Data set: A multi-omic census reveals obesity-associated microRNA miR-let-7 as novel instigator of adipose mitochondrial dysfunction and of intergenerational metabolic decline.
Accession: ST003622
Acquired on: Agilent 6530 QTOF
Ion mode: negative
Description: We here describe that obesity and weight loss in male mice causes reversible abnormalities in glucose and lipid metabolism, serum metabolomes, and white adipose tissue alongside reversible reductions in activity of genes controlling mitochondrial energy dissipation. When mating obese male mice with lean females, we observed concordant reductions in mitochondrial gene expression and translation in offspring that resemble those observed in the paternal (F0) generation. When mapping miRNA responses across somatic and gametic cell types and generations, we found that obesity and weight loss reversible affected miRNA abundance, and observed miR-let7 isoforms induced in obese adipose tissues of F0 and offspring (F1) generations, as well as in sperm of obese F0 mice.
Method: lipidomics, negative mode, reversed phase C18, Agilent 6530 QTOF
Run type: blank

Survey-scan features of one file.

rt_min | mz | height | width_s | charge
9.50 | 241.219 | 1.1e3 | 40 | -
9.50 | 182.990 | 1.1e3 | 6 | -
9.50 | 1648.979 | 9.8e2 | 16 | -
9.51 | 423.130 | 1.1e3 | 8 | -
9.51 | 745.007 | 1.0e3 | 8 | -
9.51 | 156.030 | 1.0e3 | 38 | -
9.51 | 813.009 | 9.6e2 | 3 | -
9.52 | 489.286 | 1.4e3 | 27 | -
9.52 | 202.038 | 1.2e3 | 11 | -
9.52 | 384.936 | 9.3e2 | 2 | -
9.53 | 221.002 | 1.7e3 | 7 | -
9.53 | 198.977 | 1.4e3 | 25 | -
9.53 | 160.065 | 9.7e2 | 4 | -
9.54 | 736.713 | 1.2e3 | 9 | -
9.54 | 146.977 | 1.0e3 | 9 | -
9.54 | 226.986 | 1.0e3 | 9 | -
9.55 | 159.080 | 1.7e3 | 4 | -
9.55 | 364.979 | 1.5e3 | 26 | -
9.55 | 796.738 | 1.5e3 | 7 | -
9.55 | 340.126 | 1.4e3 | 6 | -
9.55 | 375.178 | 1.2e3 | 6 | -
9.55 | 403.120 | 1.2e3 | 6 | -
9.55 | 455.101 | 9.7e2 | 2 | -
9.55 | 253.036 | 1.7e3 | 5 | -
9.55 | 240.100 | 1.2e3 | 23 | -
9.55 | 955.022 | 1.2e3 | 28 | -
9.55 | 793.001 | 1.0e3 | 19 | -
9.57 | 422.999 | 1.2e3 | 86 | -
9.57 | 202.990 | 1.1e3 | 5 | -
9.57 | 225.997 | 1.1e3 | 7 | -
9.57 | 284.270 | 1.1e3 | 92 | -
9.57 | 382.136 | 1.0e3 | 7 | -
9.57 | 203.104 | 9.6e2 | 14 | -
9.57 | 540.003 | 9.1e2 | 20 | -
9.58 | 634.040 | 1.6e3 | 63 | -
9.58 | 389.030 | 1.1e3 | 2 | -
9.59 | 481.168 | 9.9e2 | 10 | -
9.59 | 308.003 | 9.6e2 | 12 | -
9.60 | 337.236 | 1.4e3 | 4 | -
9.60 | 157.123 | 1.1e3 | 7 | -
9.60 | 202.989 | 1.0e3 | 12 | -
9.60 | 157.085 | 9.1e2 | 4 | -
9.61 | 447.026 | 1.7e3 | 4 | -
9.61 | 182.991 | 1.1e3 | 13 | -
9.62 | 724.999 | 1.2e3 | 21 | -
9.63 | 656.890 | 1.6e3 | 8 | -
9.63 | 390.007 | 1.2e3 | 9 | -
9.63 | 1037.003 | 1.2e3 | 14 | -
9.63 | 389.025 | 1.1e3 | 3 | -
9.63 | 465.015 | 1.1e3 | 16 | -
9.63 | 483.144 | 1.0e3 | 19 | -
9.63 | 212.103 | 9.3e2 | 12 | -
9.63 | 161.047 | 9.2e2 | 16 | -
9.64 | 744.986 | 1.4e3 | 4 | -
9.64 | 560.994 | 1.2e3 | 65 | -
9.64 | 255.017 | 9.7e2 | 7 | -
9.65 | 221.001 | 1.7e3 | 17 | -
9.65 | 307.029 | 1.7e3 | 29 | -
9.65 | 1079.978 | 1.3e3 | 28 | 1
9.65 | 383.018 | 9.6e2 | 8 | -
9.65 | 356.969 | 1.4e3 | 15 | -
9.65 | 423.138 | 1.2e3 | 6 | -
9.65 | 455.099 | 1.2e3 | 4 | -
9.65 | 403.126 | 1.0e3 | 13 | -
9.65 | 469.207 | 1.0e3 | 3 | -
9.66 | 219.007 | 1.7e3 | 5 | -
9.66 | 387.191 | 1.6e3 | 3 | -
9.66 | 202.032 | 1.4e3 | 12 | -
9.66 | 160.062 | 1.1e3 | 17 | -
9.67 | 421.161 | 1.3e3 | 18 | -
9.67 | 768.999 | 9.5e2 | 7 | -
9.68 | 520.911 | 1.6e3 | 16 | -
9.68 | 203.032 | 1.5e3 | 8 | -
9.68 | 1037.013 | 1.5e3 | 4 | -
9.68 | 239.001 | 1.3e3 | 23 | -
9.68 | 375.182 | 1.3e3 | 16 | -
9.68 | 401.135 | 1.2e3 | 3 | -
9.68 | 299.193 | 9.2e2 | 8 | -
9.69 | 364.981 | 1.3e3 | 6 | -
9.69 | 379.090 | 1.2e3 | 20 | -
9.69 | 745.009 | 1.0e3 | 9 | -
9.69 | 581.016 | 1.0e3 | 3 | -
9.69 | 538.022 | 1.0e3 | 6 | -
9.69 | 363.252 | 1.0e3 | 37 | -
9.69 | 169.063 | 9.1e2 | 4 | -
9.70 | 198.979 | 1.3e3 | 22 | -
9.70 | 472.004 | 1.1e3 | 10 | -
9.70 | 198.976 | 1.3e3 | 5 | -
9.71 | 102.935 | 9.9e2 | 8 | -
9.71 | 854.999 | 9.8e2 | 20 | -
9.72 | 396.989 | 1.2e3 | 35 | -
9.73 | 579.391 | 1.4e3 | 6 | -
9.73 | 179.060 | 1.4e3 | 6 | -
9.73 | 340.128 | 1.3e3 | 17 | -
9.73 | 456.028 | 9.2e2 | 5 | -
9.74 | 174.006 | 1.5e3 | 3 | -
9.74 | 581.028 | 1.3e3 | 5 | -
9.74 | 303.003 | 1.2e3 | 13 | -
9.74 | 471.027 | 1.1e3 | 29 | -
9.74 | 325.187 | 1.1e3 | 6 | -
